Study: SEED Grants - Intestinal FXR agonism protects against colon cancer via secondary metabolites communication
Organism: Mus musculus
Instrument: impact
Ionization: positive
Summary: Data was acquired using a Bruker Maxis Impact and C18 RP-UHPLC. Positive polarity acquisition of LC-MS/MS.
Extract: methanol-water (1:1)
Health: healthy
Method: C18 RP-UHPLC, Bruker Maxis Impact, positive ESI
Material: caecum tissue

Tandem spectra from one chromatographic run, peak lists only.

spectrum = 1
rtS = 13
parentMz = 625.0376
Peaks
289.943 = 1; 291.939 = 1; 311.947 = 1; 331.954 = 3; 351.958 = 1;
393.969 = 4; 413.980 = 2; 415.973 = 2; 455.986 = 4; 457.983 = 1;
475.995 = 4; 477.987 = 6; 540.005 = 13; 541.008 = 5; 558.015 = 5;
559.026 = 1; 622.028 = 100; 623.031 = 35

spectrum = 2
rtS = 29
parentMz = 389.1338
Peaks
103.055 = 4; 107.050 = 1; 120.081 = 100; 121.084 = 8; 131.049 = 4;
149.060 = 4; 150.057 = 1; 153.040 = 4; 162.055 = 9; 166.086 = 33;
167.089 = 3; 178.085 = 6; 179.087 = 1; 223.082 = 10; 224.091 = 4;
240.051 = 1

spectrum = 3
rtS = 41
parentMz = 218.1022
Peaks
83.052 = 8; 84.046 = 10; 98.096 = 6; 102.052 = 18; 106.066 = 17;
115.059 = 6; 117.061 = 6; 128.052 = 24; 129.050 = 8; 130.047 = 19;
146.058 = 14; 147.044 = 36; 148.063 = 10; 151.049 = 7; 155.127 = 7;
160.080 = 9; 171.089 = 14; 174.056 = 40; 174.104 = 11; 192.065 = 100;
194.067 = 7; 204.089 = 6

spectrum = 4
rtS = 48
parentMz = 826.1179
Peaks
146.060 = 2; 159.091 = 1; 188.070 = 32; 189.074 = 4; 205.096 = 9;
206.103 = 1; 540.007 = 2; 622.029 = 100; 623.033 = 14; 624.036 = 2

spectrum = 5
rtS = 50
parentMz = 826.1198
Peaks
146.059 = 2; 188.070 = 32; 189.073 = 4; 205.096 = 9; 540.005 = 2;
622.029 = 100; 623.033 = 13; 624.034 = 2

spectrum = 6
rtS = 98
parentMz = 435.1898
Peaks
143.035 = 11; 144.038 = 7; 161.048 = 32; 171.032 = 18; 177.049 = 8;
179.058 = 86; 189.043 = 14; 197.066 = 9; 207.055 = 41; 225.064 = 100;
226.074 = 9; 229.109 = 28; 243.075 = 16; 247.119 = 35; 253.063 = 10;
257.105 = 18; 275.115 = 22; 293.126 = 87; 294.134 = 11; 321.123 = 21;
339.133 = 19; 340.135 = 7

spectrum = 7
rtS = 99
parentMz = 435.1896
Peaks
143.037 = 22; 161.048 = 39; 171.032 = 11; 179.059 = 100; 180.064 = 15;
189.043 = 30; 197.069 = 12; 207.054 = 54; 225.063 = 76; 229.112 = 22;
235.045 = 6; 243.078 = 9; 247.120 = 46; 248.122 = 5; 253.060 = 10;
257.106 = 6; 275.116 = 19; 276.117 = 6; 293.126 = 62; 294.129 = 13;
321.121 = 11; 339.129 = 17

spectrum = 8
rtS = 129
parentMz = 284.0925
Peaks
115.072 = 5; 134.099 = 6; 146.062 = 5; 149.076 = 5; 160.037 = 13;
167.066 = 6; 175.088 = 6; 178.047 = 6; 193.083 = 5; 194.153 = 5;
195.106 = 5; 197.005 = 6; 211.087 = 5; 220.074 = 7; 221.107 = 5;
234.063 = 5; 236.154 = 7; 238.084 = 100; 239.090 = 27; 249.170 = 6;
266.155 = 5; 284.090 = 11

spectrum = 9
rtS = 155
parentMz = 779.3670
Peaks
168.073 = 8; 177.103 = 18; 180.065 = 12; 219.135 = 10; 237.124 = 11;
239.116 = 11; 257.111 = 8; 281.112 = 32; 289.139 = 38; 299.123 = 68;
300.118 = 14; 331.146 = 16; 355.118 = 12; 369.134 = 9; 386.159 = 50;
418.181 = 100; 419.187 = 25; 420.202 = 8; 605.722 = 8; 650.331 = 9;
660.311 = 11; 779.365 = 65

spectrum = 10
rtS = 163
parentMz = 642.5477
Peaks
136.076 = 19; 151.088 = 8; 163.044 = 9; 178.092 = 8; 180.064 = 7;
184.072 = 100; 185.076 = 7; 187.110 = 8; 189.066 = 7; 198.082 = 7;
207.077 = 16; 212.088 = 7; 277.081 = 7; 281.113 = 7; 285.101 = 7;
287.101 = 7; 299.120 = 16; 362.132 = 8; 383.167 = 9; 400.145 = 7;
418.180 = 9; 420.168 = 7

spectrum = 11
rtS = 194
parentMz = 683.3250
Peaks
86.097 = 7; 110.069 = 7; 129.067 = 9; 129.101 = 8; 136.073 = 13;
137.063 = 6; 141.070 = 6; 185.095 = 8; 186.123 = 8; 187.105 = 9;
229.153 = 7; 258.144 = 10; 278.151 = 9; 301.113 = 8; 327.204 = 8;
359.119 = 11; 494.221 = 8; 600.732 = 6; 622.031 = 100; 623.030 = 11;
670.998 = 6; 681.327 = 8

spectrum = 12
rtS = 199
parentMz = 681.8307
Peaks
127.088 = 7; 145.046 = 8; 187.104 = 9; 208.092 = 7; 216.134 = 9;
242.153 = 12; 247.128 = 7; 254.099 = 7; 275.109 = 8; 279.101 = 8;
329.144 = 7; 353.119 = 7; 389.101 = 7; 420.142 = 11; 432.213 = 7;
450.065 = 8; 536.088 = 8; 542.262 = 9; 548.159 = 9; 622.028 = 100;
623.023 = 8; 679.876 = 7

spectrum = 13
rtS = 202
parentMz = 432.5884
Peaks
115.040 = 11; 123.113 = 9; 129.103 = 18; 139.085 = 10; 141.106 = 10;
159.063 = 48; 163.084 = 8; 169.096 = 9; 198.045 = 8; 215.106 = 9;
216.122 = 100; 217.126 = 19; 229.152 = 21; 230.152 = 11; 265.092 = 8;
284.128 = 18; 286.145 = 8; 337.072 = 8; 348.124 = 21; 412.211 = 9;
419.191 = 14; 430.239 = 15

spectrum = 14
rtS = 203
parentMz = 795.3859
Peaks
187.108 = 10; 201.123 = 100; 202.128 = 13; 215.105 = 14; 229.117 = 84;
230.121 = 17; 231.061 = 11; 314.168 = 10; 318.178 = 12; 328.185 = 26;
330.129 = 61; 331.134 = 14; 415.191 = 10; 429.199 = 20; 432.218 = 15;
443.218 = 14; 558.240 = 42; 559.242 = 10; 620.301 = 19; 657.308 = 22;
735.330 = 38; 756.390 = 11

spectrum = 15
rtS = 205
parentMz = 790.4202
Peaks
136.075 = 10; 173.089 = 9; 181.098 = 7; 187.108 = 100; 188.108 = 25;
203.099 = 7; 262.107 = 8; 284.160 = 6; 288.156 = 13; 305.145 = 7;
373.184 = 7; 404.206 = 8; 460.748 = 16; 461.249 = 11; 510.293 = 11;
551.796 = 8; 602.315 = 15; 637.840 = 9; 638.336 = 10; 697.367 = 8;
697.867 = 10; 781.931 = 7

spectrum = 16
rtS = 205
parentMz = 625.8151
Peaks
120.080 = 2; 187.143 = 6; 331.953 = 2; 353.950 = 2; 393.971 = 2;
394.971 = 3; 413.967 = 2; 415.972 = 2; 455.981 = 2; 456.979 = 2;
475.995 = 2; 476.989 = 3; 477.989 = 4; 478.994 = 3; 540.010 = 6;
541.012 = 12; 542.007 = 2; 558.016 = 2; 559.020 = 5; 622.030 = 25;
623.032 = 100; 624.035 = 24

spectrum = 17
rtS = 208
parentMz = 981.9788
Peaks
173.129 = 99; 201.122 = 97; 272.170 = 100; 273.172 = 15; 314.208 = 18;
373.218 = 68; 429.230 = 31; 484.278 = 18; 494.257 = 16; 501.276 = 55;
530.284 = 22; 531.278 = 20; 616.308 = 68; 617.308 = 24; 768.372 = 17;
879.442 = 17; 881.921 = 22; 971.485 = 39; 973.459 = 29; 973.963 = 45;
974.472 = 25; 981.978 = 65

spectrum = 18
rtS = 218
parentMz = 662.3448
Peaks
86.098 = 4; 136.074 = 6; 173.092 = 5; 183.110 = 5; 187.108 = 100;
188.111 = 12; 201.122 = 37; 202.126 = 8; 229.118 = 18; 265.116 = 6;
274.138 = 6; 286.137 = 7; 288.155 = 6; 304.129 = 6; 341.181 = 6;
369.178 = 8; 387.186 = 7; 405.175 = 5; 435.226 = 10; 504.242 = 6;
532.243 = 9; 534.287 = 6

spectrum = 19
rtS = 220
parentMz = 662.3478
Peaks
107.050 = 3; 110.072 = 4; 129.106 = 3; 187.108 = 15; 200.079 = 4;
201.120 = 7; 225.104 = 5; 243.134 = 3; 249.085 = 4; 250.098 = 4;
253.087 = 4; 267.100 = 28; 277.082 = 4; 285.118 = 4; 295.096 = 100;
296.099 = 22; 313.104 = 13; 314.114 = 4; 346.051 = 4; 386.177 = 3;
428.246 = 4; 505.281 = 4

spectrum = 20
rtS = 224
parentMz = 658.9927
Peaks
86.098 = 19; 120.080 = 24; 129.105 = 14; 158.091 = 13; 173.129 = 100;
174.132 = 18; 197.126 = 14; 201.122 = 68; 202.079 = 17; 209.053 = 12;
216.097 = 17; 243.110 = 16; 244.093 = 18; 255.144 = 27; 272.171 = 32;
331.124 = 12; 343.122 = 14; 400.149 = 16; 515.237 = 14; 531.271 = 28;
646.297 = 42; 647.304 = 16

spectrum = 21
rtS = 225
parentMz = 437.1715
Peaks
120.078 = 5; 156.074 = 3; 159.116 = 3; 180.101 = 4; 214.126 = 3;
261.114 = 3; 284.116 = 3; 306.058 = 4; 317.064 = 3; 318.050 = 5;
334.074 = 4; 348.085 = 8; 349.074 = 10; 350.070 = 3; 366.097 = 12;
367.091 = 4; 378.097 = 100; 379.101 = 36; 405.124 = 3; 420.143 = 39;
421.150 = 13; 437.172 = 4

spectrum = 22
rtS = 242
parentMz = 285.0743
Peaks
84.082 = 10; 107.057 = 8; 107.085 = 12; 114.950 = 7; 119.089 = 10;
138.095 = 8; 151.054 = 7; 159.081 = 8; 170.075 = 8; 175.173 = 8;
185.063 = 9; 193.068 = 7; 197.060 = 11; 201.125 = 7; 225.055 = 9;
229.086 = 17; 241.164 = 9; 242.061 = 43; 243.084 = 8; 270.054 = 84;
271.053 = 11; 285.077 = 100

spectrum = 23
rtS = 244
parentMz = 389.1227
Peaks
107.051 = 12; 121.065 = 11; 149.060 = 62; 150.064 = 16; 153.052 = 12;
161.058 = 44; 163.038 = 10; 181.049 = 28; 195.063 = 15; 203.073 = 12;
223.058 = 8; 283.093 = 17; 296.064 = 12; 297.072 = 9; 310.083 = 14;
311.090 = 100; 312.095 = 22; 313.101 = 9; 328.094 = 19; 356.086 = 14;
371.110 = 53; 372.115 = 9

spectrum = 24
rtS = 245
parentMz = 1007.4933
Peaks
120.080 = 41; 190.083 = 36; 226.119 = 18; 240.133 = 21; 258.109 = 79;
354.173 = 37; 355.169 = 23; 362.172 = 19; 371.192 = 29; 425.200 = 35;
442.224 = 27; 465.222 = 56; 465.732 = 17; 589.299 = 29; 611.317 = 17;
704.333 = 25; 912.421 = 20; 929.434 = 100; 930.434 = 69; 931.430 = 23;
1002.977 = 20; 1007.496 = 22

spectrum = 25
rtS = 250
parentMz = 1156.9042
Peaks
120.081 = 6; 130.047 = 6; 146.091 = 6; 147.074 = 9; 159.106 = 8;
226.118 = 35; 231.145 = 6; 257.120 = 14; 258.110 = 19; 275.136 = 13;
354.167 = 6; 355.160 = 9; 371.191 = 10; 372.187 = 100; 373.193 = 17;
374.183 = 6; 424.213 = 8; 442.231 = 12; 500.231 = 6; 686.317 = 6;
932.445 = 5; 1156.913 = 13

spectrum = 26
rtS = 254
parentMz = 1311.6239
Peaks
130.052 = 9; 147.081 = 8; 186.077 = 9; 226.117 = 11; 278.112 = 11;
328.155 = 18; 329.173 = 12; 350.152 = 9; 379.161 = 16; 455.216 = 13;
455.704 = 8; 545.268 = 8; 597.214 = 9; 605.259 = 100; 606.261 = 20;
612.245 = 8; 715.771 = 8; 768.316 = 17; 830.347 = 8; 1029.509 = 8;
1088.054 = 8; 1156.435 = 11

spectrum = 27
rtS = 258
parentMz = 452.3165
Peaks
107.085 = 7; 110.072 = 45; 139.049 = 8; 144.104 = 8; 147.116 = 7;
156.077 = 45; 165.088 = 7; 173.129 = 8; 204.096 = 10; 209.133 = 11;
211.143 = 6; 287.191 = 8; 298.078 = 6; 398.313 = 7; 406.304 = 35;
407.301 = 15; 408.321 = 8; 409.097 = 7; 433.238 = 7; 436.288 = 8;
450.282 = 7; 452.311 = 100

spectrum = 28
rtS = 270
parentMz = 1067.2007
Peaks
129.103 = 25; 169.135 = 46; 197.129 = 61; 203.138 = 51; 296.195 = 33;
323.207 = 39; 351.200 = 100; 352.204 = 35; 367.232 = 23; 456.710 = 37;
498.325 = 47; 506.240 = 33; 506.749 = 30; 563.290 = 35; 611.310 = 28;
700.266 = 33; 799.352 = 31; 800.337 = 25; 912.418 = 60; 936.936 = 29;
1011.490 = 96; 1012.486 = 26

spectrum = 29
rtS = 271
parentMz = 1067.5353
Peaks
86.098 = 16; 110.072 = 23; 129.102 = 37; 132.103 = 17; 169.132 = 65;
197.128 = 45; 203.137 = 43; 296.200 = 17; 302.209 = 20; 323.211 = 16;
351.203 = 100; 352.208 = 20; 457.209 = 15; 498.325 = 24; 506.249 = 31;
562.787 = 24; 611.321 = 32; 799.334 = 22; 912.419 = 45; 972.959 = 17;
1011.481 = 52; 1012.495 = 40

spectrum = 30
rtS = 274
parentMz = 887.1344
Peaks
120.082 = 26; 129.104 = 32; 136.076 = 34; 173.130 = 21; 183.149 = 15;
199.142 = 15; 201.123 = 82; 215.136 = 20; 229.118 = 34; 233.164 = 18;
235.114 = 14; 344.146 = 100; 369.222 = 24; 389.171 = 18; 401.233 = 15;
403.195 = 29; 457.224 = 26; 491.204 = 18; 604.294 = 15; 729.368 = 46;
730.367 = 21; 776.406 = 15

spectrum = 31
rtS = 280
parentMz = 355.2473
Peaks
91.056 = 12; 105.070 = 8; 109.102 = 12; 120.065 = 9; 121.102 = 13;
129.067 = 10; 131.087 = 14; 133.099 = 11; 143.086 = 8; 145.104 = 12;
147.116 = 13; 159.117 = 12; 161.135 = 7; 175.148 = 9; 181.097 = 7;
213.164 = 18; 223.150 = 7; 227.179 = 7; 245.154 = 8; 299.197 = 8;
353.230 = 11; 355.244 = 100

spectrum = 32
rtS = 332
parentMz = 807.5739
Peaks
84.082 = 5; 110.069 = 4; 112.078 = 6; 120.079 = 6; 129.101 = 14;
136.074 = 10; 155.121 = 4; 159.091 = 5; 185.128 = 5; 185.161 = 5;
197.127 = 6; 201.120 = 7; 215.142 = 6; 217.133 = 4; 228.130 = 4;
237.131 = 4; 240.129 = 5; 253.170 = 5; 340.154 = 6; 409.340 = 4;
415.279 = 100; 416.281 = 19

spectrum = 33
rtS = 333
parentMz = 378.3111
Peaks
95.061 = 8; 121.077 = 3; 121.102 = 2; 122.082 = 6; 135.094 = 3;
135.118 = 2; 160.122 = 2; 161.059 = 2; 177.135 = 2; 240.271 = 2;
303.275 = 2; 305.293 = 100; 306.298 = 22; 308.295 = 2; 315.276 = 4;
317.292 = 3; 332.305 = 42; 333.307 = 11; 334.318 = 15; 335.327 = 4;
343.271 = 2; 378.311 = 35

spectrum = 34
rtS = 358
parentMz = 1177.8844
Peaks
339.267 = 6; 340.270 = 2; 357.278 = 100; 358.281 = 25; 359.284 = 3;
375.288 = 15; 376.291 = 4; 393.299 = 1; 767.581 = 2; 768.584 = 1;
785.592 = 12; 786.594 = 6; 787.598 = 2

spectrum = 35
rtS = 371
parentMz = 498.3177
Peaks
110.073 = 7; 123.032 = 9; 163.067 = 7; 168.094 = 6; 199.165 = 7;
208.140 = 6; 210.135 = 6; 242.129 = 7; 268.184 = 7; 285.897 = 7;
288.874 = 6; 297.105 = 6; 326.227 = 6; 349.090 = 8; 355.027 = 7;
361.844 = 6; 366.240 = 8; 385.232 = 36; 386.236 = 19; 410.258 = 9;
496.296 = 9; 498.317 = 100

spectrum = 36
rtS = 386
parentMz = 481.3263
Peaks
98.101 = 3; 119.081 = 2; 123.049 = 3; 133.098 = 4; 149.137 = 2;
159.114 = 5; 163.159 = 3; 187.144 = 4; 195.069 = 2; 197.085 = 2;
208.016 = 2; 215.137 = 3; 254.203 = 2; 263.199 = 2; 332.239 = 2;
350.313 = 3; 363.704 = 2; 397.859 = 3; 478.328 = 3; 478.442 = 3;
479.341 = 4; 481.327 = 100

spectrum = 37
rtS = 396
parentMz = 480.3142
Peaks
110.148 = 5; 110.981 = 4; 130.050 = 4; 132.103 = 4; 149.095 = 5;
149.131 = 4; 150.131 = 5; 189.051 = 5; 201.153 = 5; 219.176 = 3;
225.160 = 6; 265.247 = 4; 293.206 = 4; 308.295 = 6; 309.288 = 4;
339.286 = 9; 342.294 = 4; 427.355 = 5; 439.316 = 4; 460.211 = 4;
477.397 = 8; 480.316 = 100

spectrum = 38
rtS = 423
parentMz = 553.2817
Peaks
112.082 = 1; 158.157 = 1; 409.240 = 1; 435.223 = 1; 453.268 = 2;
454.269 = 1; 465.227 = 2; 479.239 = 3; 481.259 = 2; 482.250 = 1;
482.299 = 1; 496.263 = 1; 509.251 = 11; 510.251 = 2; 524.249 = 1;
525.289 = 9; 526.291 = 3; 528.313 = 1; 535.270 = 3; 538.254 = 1;
551.372 = 1; 553.280 = 100

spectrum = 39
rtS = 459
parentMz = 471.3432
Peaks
136.076 = 5; 158.016 = 7; 167.014 = 5; 181.096 = 6; 183.138 = 5;
189.167 = 15; 203.179 = 11; 213.077 = 5; 235.165 = 6; 237.982 = 5;
247.163 = 7; 249.193 = 8; 257.053 = 5; 278.005 = 5; 282.087 = 5;
294.281 = 5; 321.276 = 79; 322.283 = 20; 340.197 = 7; 380.199 = 7;
435.208 = 6; 471.342 = 100

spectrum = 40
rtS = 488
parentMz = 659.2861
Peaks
97.063 = 2; 103.043 = 2; 161.106 = 1; 185.167 = 1; 205.051 = 2;
297.044 = 1; 335.253 = 2; 337.024 = 2; 340.307 = 1; 351.223 = 4;
373.194 = 2; 391.154 = 2; 485.362 = 2; 581.243 = 2; 582.247 = 2;
583.246 = 2; 584.257 = 3; 639.305 = 2; 639.353 = 2; 640.306 = 2;
657.360 = 1; 659.287 = 100

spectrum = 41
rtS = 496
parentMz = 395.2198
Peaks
116.975 = 26; 142.999 = 11; 145.016 = 15; 148.961 = 25; 156.981 = 20;
158.994 = 22; 161.013 = 11; 170.996 = 33; 171.033 = 12; 172.988 = 15;
173.011 = 28; 174.990 = 100; 176.987 = 25; 177.004 = 32; 178.993 = 11;
181.055 = 18; 185.012 = 24; 189.005 = 69; 191.002 = 20; 195.069 = 11;
199.025 = 13; 203.021 = 19

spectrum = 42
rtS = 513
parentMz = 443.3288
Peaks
116.050 = 7; 124.111 = 4; 126.090 = 7; 158.064 = 10; 204.069 = 4;
240.266 = 36; 241.265 = 3; 242.278 = 3; 252.264 = 3; 264.270 = 7;
265.271 = 3; 281.229 = 8; 294.318 = 6; 298.255 = 100; 299.255 = 24;
300.249 = 4; 326.284 = 4; 340.317 = 11; 341.319 = 5; 367.360 = 4;
397.325 = 5; 443.328 = 29

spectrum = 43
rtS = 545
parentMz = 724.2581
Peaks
101.072 = 8; 326.304 = 1; 339.049 = 1; 415.112 = 2; 435.125 = 2;
530.090 = 1; 574.122 = 1; 627.166 = 2; 628.182 = 1; 640.121 = 1;
667.192 = 6; 668.212 = 4; 669.209 = 2; 669.441 = 1; 677.238 = 3;
683.231 = 100; 683.461 = 1; 684.234 = 33; 685.231 = 47; 686.236 = 15;
687.230 = 2; 701.236 = 2

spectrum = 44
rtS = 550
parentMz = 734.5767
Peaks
125.004 = 3; 184.072 = 100; 185.078 = 6; 252.266 = 5; 264.269 = 32;
265.255 = 9; 272.257 = 12; 282.277 = 66; 283.285 = 6; 300.288 = 31;
301.294 = 6; 318.300 = 5; 518.488 = 3; 519.504 = 3; 536.502 = 27;
537.507 = 6; 538.522 = 3; 554.515 = 97; 555.518 = 42; 556.514 = 5;
572.522 = 31; 573.528 = 11

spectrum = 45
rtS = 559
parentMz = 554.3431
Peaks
118.032 = 12; 143.088 = 8; 144.084 = 8; 145.098 = 8; 154.071 = 16;
156.085 = 47; 172.078 = 90; 174.073 = 8; 200.077 = 10; 216.051 = 8;
223.063 = 8; 310.257 = 90; 311.257 = 15; 317.099 = 25; 327.275 = 8;
355.276 = 73; 356.280 = 21; 409.326 = 52; 410.332 = 23; 455.300 = 9;
508.345 = 10; 554.344 = 100

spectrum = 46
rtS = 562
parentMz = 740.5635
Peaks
165.091 = 1; 174.139 = 1; 175.145 = 1; 177.106 = 1; 184.071 = 3;
211.075 = 1; 251.166 = 1; 306.274 = 1; 307.286 = 1; 308.866 = 1;
314.274 = 1; 349.171 = 1; 364.193 = 1; 396.771 = 1; 417.232 = 1;
498.663 = 1; 528.352 = 3; 574.949 = 1; 578.510 = 7; 579.522 = 2;
738.557 = 1; 740.564 = 100

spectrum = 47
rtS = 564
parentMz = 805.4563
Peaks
81.075 = 5; 135.079 = 5; 140.067 = 5; 184.076 = 9; 191.073 = 4;
225.028 = 5; 278.214 = 4; 285.128 = 7; 297.122 = 6; 299.138 = 100;
300.141 = 28; 313.269 = 5; 337.107 = 5; 365.186 = 6; 403.350 = 5;
471.735 = 5; 501.310 = 12; 522.146 = 5; 582.246 = 12; 583.240 = 5;
787.449 = 6; 788.449 = 14

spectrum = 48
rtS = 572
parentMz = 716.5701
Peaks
184.074 = 45; 195.008 = 7; 252.267 = 29; 253.278 = 7; 255.245 = 8;
264.269 = 100; 265.276 = 26; 273.257 = 6; 282.278 = 25; 283.273 = 8;
286.819 = 5; 299.252 = 6; 395.052 = 6; 435.322 = 5; 449.090 = 5;
493.261 = 6; 518.496 = 16; 520.495 = 11; 536.507 = 24; 563.515 = 6;
674.920 = 6; 697.438 = 6

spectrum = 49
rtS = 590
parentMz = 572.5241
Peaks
174.076 = 6; 177.114 = 6; 189.011 = 6; 214.080 = 6; 217.191 = 6;
252.266 = 12; 253.263 = 7; 264.267 = 57; 265.263 = 12; 266.254 = 11;
282.276 = 100; 283.288 = 11; 300.289 = 24; 301.294 = 7; 318.302 = 7;
333.125 = 10; 457.323 = 6; 518.499 = 8; 536.499 = 14; 554.515 = 21;
555.517 = 10; 569.580 = 6

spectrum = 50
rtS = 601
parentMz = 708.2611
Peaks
279.116 = 2; 301.030 = 3; 317.037 = 2; 333.071 = 5; 383.083 = 2;
399.078 = 2; 433.120 = 2; 435.117 = 3; 471.352 = 3; 611.183 = 3;
651.206 = 12; 652.207 = 4; 653.212 = 4; 667.238 = 100; 667.742 = 8;
668.240 = 47; 668.739 = 6; 669.234 = 63; 670.231 = 12; 671.221 = 8;
685.247 = 13; 687.252 = 4

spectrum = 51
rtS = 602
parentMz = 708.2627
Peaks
184.070 = 3; 319.040 = 3; 333.067 = 3; 383.082 = 3; 417.113 = 3;
433.120 = 3; 471.341 = 3; 472.339 = 2; 651.206 = 19; 653.198 = 6;
654.209 = 3; 667.237 = 100; 667.741 = 8; 668.239 = 40; 668.736 = 3;
669.237 = 48; 669.315 = 3; 670.242 = 10; 671.220 = 8; 685.254 = 6;
686.252 = 7; 687.234 = 3

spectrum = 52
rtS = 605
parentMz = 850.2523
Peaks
167.055 = 14; 223.063 = 20; 225.042 = 10; 239.095 = 6; 281.049 = 13;
285.008 = 20; 297.082 = 10; 299.060 = 41; 300.060 = 11; 341.016 = 7;
355.070 = 100; 356.074 = 20; 357.070 = 17; 359.027 = 38; 360.026 = 8;
361.023 = 7; 371.103 = 33; 372.106 = 8; 373.079 = 9; 429.088 = 18;
430.092 = 6; 445.126 = 10

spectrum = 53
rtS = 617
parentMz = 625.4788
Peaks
245.941 = 2; 274.940 = 2; 289.948 = 2; 291.943 = 2; 329.963 = 2;
331.949 = 2; 332.949 = 2; 353.959 = 2; 393.974 = 3; 413.977 = 3;
415.976 = 3; 455.981 = 2; 457.981 = 2; 475.999 = 3; 477.987 = 8;
540.008 = 14; 541.007 = 4; 558.023 = 3; 559.018 = 2; 622.028 = 100;
623.031 = 48; 625.482 = 20

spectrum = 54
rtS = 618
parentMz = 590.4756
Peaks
80.947 = 4; 133.087 = 4; 138.907 = 3; 159.121 = 3; 190.932 = 4;
205.039 = 3; 295.196 = 3; 305.078 = 3; 310.312 = 5; 316.196 = 3;
317.097 = 3; 334.243 = 3; 348.248 = 13; 349.251 = 5; 351.092 = 3;
430.364 = 3; 469.289 = 4; 557.497 = 4; 571.499 = 4; 574.397 = 3;
587.553 = 6; 590.475 = 100

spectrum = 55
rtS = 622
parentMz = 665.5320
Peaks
136.062 = 11; 164.929 = 7; 175.024 = 4; 184.890 = 4; 190.898 = 5;
209.077 = 6; 278.249 = 5; 298.272 = 4; 298.860 = 4; 351.199 = 5;
371.238 = 6; 409.267 = 6; 431.884 = 6; 439.180 = 6; 439.228 = 5;
496.327 = 6; 503.313 = 4; 563.370 = 6; 603.426 = 5; 621.436 = 4;
622.420 = 4; 665.532 = 100

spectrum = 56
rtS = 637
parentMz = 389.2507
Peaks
90.977 = 9; 107.091 = 7; 164.103 = 5; 189.043 = 7; 206.905 = 7;
209.068 = 5; 221.042 = 7; 252.978 = 8; 324.908 = 5; 329.170 = 6;
333.135 = 5; 341.194 = 6; 387.233 = 18; 387.261 = 26; 389.251 = 100

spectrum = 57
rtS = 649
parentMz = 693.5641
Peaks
115.038 = 1; 115.966 = 1; 197.084 = 1; 297.162 = 1; 353.269 = 8;
354.110 = 1; 354.276 = 1; 363.291 = 2; 375.147 = 1; 379.305 = 1;
381.111 = 1; 416.883 = 1; 490.973 = 1; 505.341 = 1; 679.439 = 1;
691.431 = 1; 691.487 = 1; 693.564 = 100

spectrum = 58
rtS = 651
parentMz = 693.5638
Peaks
190.903 = 2; 296.078 = 2; 313.281 = 1; 314.273 = 2; 341.129 = 2;
353.269 = 7; 354.265 = 4; 363.304 = 2; 379.250 = 1; 423.009 = 1;
431.379 = 1; 457.277 = 2; 601.527 = 2; 693.564 = 100

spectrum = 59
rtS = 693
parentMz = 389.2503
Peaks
99.091 = 6; 176.080 = 7; 193.994 = 6; 202.130 = 7; 205.155 = 6;
225.029 = 6; 248.084 = 5; 387.233 = 21; 387.267 = 27; 389.250 = 100

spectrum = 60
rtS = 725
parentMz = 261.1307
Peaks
131.055 = 4; 137.091 = 7; 145.075 = 5; 146.095 = 3; 151.089 = 3;
160.106 = 4; 161.098 = 4; 164.067 = 3; 164.115 = 3; 175.059 = 4;
176.139 = 3; 177.101 = 3; 189.108 = 6; 190.095 = 9; 191.133 = 3;
199.164 = 3; 200.116 = 3; 202.132 = 4; 204.107 = 4; 214.109 = 3;
221.150 = 5; 261.131 = 100
